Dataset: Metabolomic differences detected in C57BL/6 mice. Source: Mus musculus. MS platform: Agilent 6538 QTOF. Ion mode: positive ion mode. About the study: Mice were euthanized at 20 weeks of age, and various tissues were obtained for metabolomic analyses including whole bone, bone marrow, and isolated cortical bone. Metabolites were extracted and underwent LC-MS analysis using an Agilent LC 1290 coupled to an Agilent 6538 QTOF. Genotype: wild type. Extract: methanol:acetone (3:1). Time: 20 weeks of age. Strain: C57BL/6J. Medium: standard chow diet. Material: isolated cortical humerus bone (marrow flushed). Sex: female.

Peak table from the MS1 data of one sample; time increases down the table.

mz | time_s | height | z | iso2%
1414.670 | 1421 | 1.2e3 | - | -
1178.759 | 1423 | 6.5e3 | - | -
1246.748 | 1423 | 5.7e3 | - | -
1304.706 | 1423 | 3.4e3 | 1 | -
1058.774 | 1423 | 2.4e3 | - | -
1220.750 | 1423 | 2.3e3 | 1 | -
752.776 | 1423 | 1.9e3 | - | -
969.786 | 1423 | 1.5e3 | - | -
189.134 | 1423 | 1.5e3 | - | -
1018.825 | 1423 | 1.4e3 | - | -
1356.723 | 1423 | 1.3e3 | 1 | -
489.882 | 1423 | 1.3e3 | - | -
1066.754 | 1423 | 1.2e3 | - | -
1140.782 | 1423 | 1.2e3 | - | -
1003.780 | 1423 | 1.2e3 | - | -
1105.767 | 1423 | 1.2e3 | - | -
289.119 | 1424 | 3.1e3 | - | -
872.820 | 1424 | 2.5e3 | - | -
1170.733 | 1424 | 2.1e3 | - | -
462.862 | 1424 | 2.0e3 | - | -
976.805 | 1424 | 1.7e3 | - | -
1144.757 | 1424 | 1.7e3 | - | -
432.911 | 1424 | 1.6e3 | - | -
1024.750 | 1424 | 1.6e3 | - | -
1037.773 | 1424 | 1.5e3 | 1 | -
190.155 | 1424 | 1.3e3 | - | -
1085.776 | 1424 | 1.2e3 | - | -
961.802 | 1424 | 1.2e3 | - | -
166.128 | 1425 | 7.5e3 | - | -
1168.734 | 1425 | 4.7e3 | - | -
1450.708 | 1425 | 2.4e3 | - | -
1076.779 | 1425 | 2.0e3 | - | -
231.053 | 1425 | 2.0e3 | - | -
1212.755 | 1425 | 1.6e3 | - | -
930.776 | 1425 | 1.4e3 | - | -
311.002 | 1425 | 1.3e3 | - | -
744.839 | 1427 | 7.9e3 | - | -
1236.720 | 1427 | 4.3e3 | - | -
447.894 | 1427 | 3.3e3 | - | -
635.874 | 1427 | 3.1e3 | 1 | -
528.902 | 1427 | 1.6e3 | - | -
949.813 | 1427 | 1.4e3 | - | -
1331.724 | 1427 | 1.4e3 | - | -
859.822 | 1427 | 1.3e3 | - | -
438.187 | 1427 | 1.2e3 | - | -
893.822 | 1427 | 1.2e3 | - | -
1382.719 | 1428 | 3.3e3 | - | -
966.774 | 1428 | 2.9e3 | - | -
213.139 | 1428 | 2.8e3 | - | -
1111.776 | 1428 | 2.0e3 | 1 | -
1195.750 | 1428 | 1.8e3 | - | -
800.848 | 1428 | 1.7e3 | - | -
1262.730 | 1428 | 1.7e3 | 1 | -
596.894 | 1428 | 1.6e3 | - | -
709.810 | 1428 | 1.4e3 | - | -
1518.693 | 1428 | 1.4e3 | - | -
990.787 | 1429 | 2.6e3 | - | -
1372.691 | 1429 | 2.4e3 | - | -
829.814 | 1429 | 2.4e3 | - | -
732.862 | 1429 | 2.2e3 | - | -
1008.792 | 1429 | 2.2e3 | - | -
240.230 | 1429 | 2.1e3 | - | -
840.832 | 1429 | 1.9e3 | - | -
650.852 | 1429 | 1.6e3 | - | -
935.799 | 1429 | 1.4e3 | - | -
1508.662 | 1429 | 1.3e3 | - | -
1212.744 | 1429 | 1.3e3 | - | -
1017.792 | 1429 | 1.3e3 | - | -
1086.814 | 1429 | 1.2e3 | - | -
169.168 | 1429 | 1.2e3 | - | -
1084.776 | 1431 | 3.1e3 | - | -
1179.765 | 1431 | 2.0e3 | - | -
1278.702 | 1431 | 2.0e3 | - | -
1048.742 | 1431 | 1.8e3 | - | -
1288.736 | 1431 | 1.7e3 | - | -
975.804 | 1432 | 2.4e3 | - | -
664.883 | 1432 | 1.7e3 | - | -
829.804 | 1432 | 1.6e3 | - | -
1237.730 | 1432 | 1.6e3 | 1 | -
745.845 | 1432 | 1.5e3 | - | -
410.854 | 1432 | 1.3e3 | - | -
1315.736 | 1432 | 1.2e3 | - | -
682.794 | 1433 | 2.2e3 | - | -
761.820 | 1433 | 2.1e3 | - | -
163.130 | 1433 | 1.7e3 | - | -
355.279 | 1433 | 1.5e3 | - | -
998.762 | 1433 | 1.3e3 | - | -
910.833 | 1433 | 1.2e3 | - | -
269.991 | 1435 | 2.2e3 | - | -
126.969 | 1435 | 1.7e3 | - | -
956.740 | 1435 | 1.4e3 | - | -
447.283 | 1435 | 1.4e3 | - | -
412.844 | 1435 | 1.2e3 | - | -
162.992 | 1436 | 4.3e3 | - | -
298.965 | 1436 | 3.4e3 | - | -
268.262 | 1436 | 1.9e3 | - | -
774.872 | 1436 | 1.6e3 | - | -
568.886 | 1436 | 1.5e3 | - | -
844.780 | 1436 | 1.4e3 | - | -
329.188 | 1436 | 1.2e3 | - | -
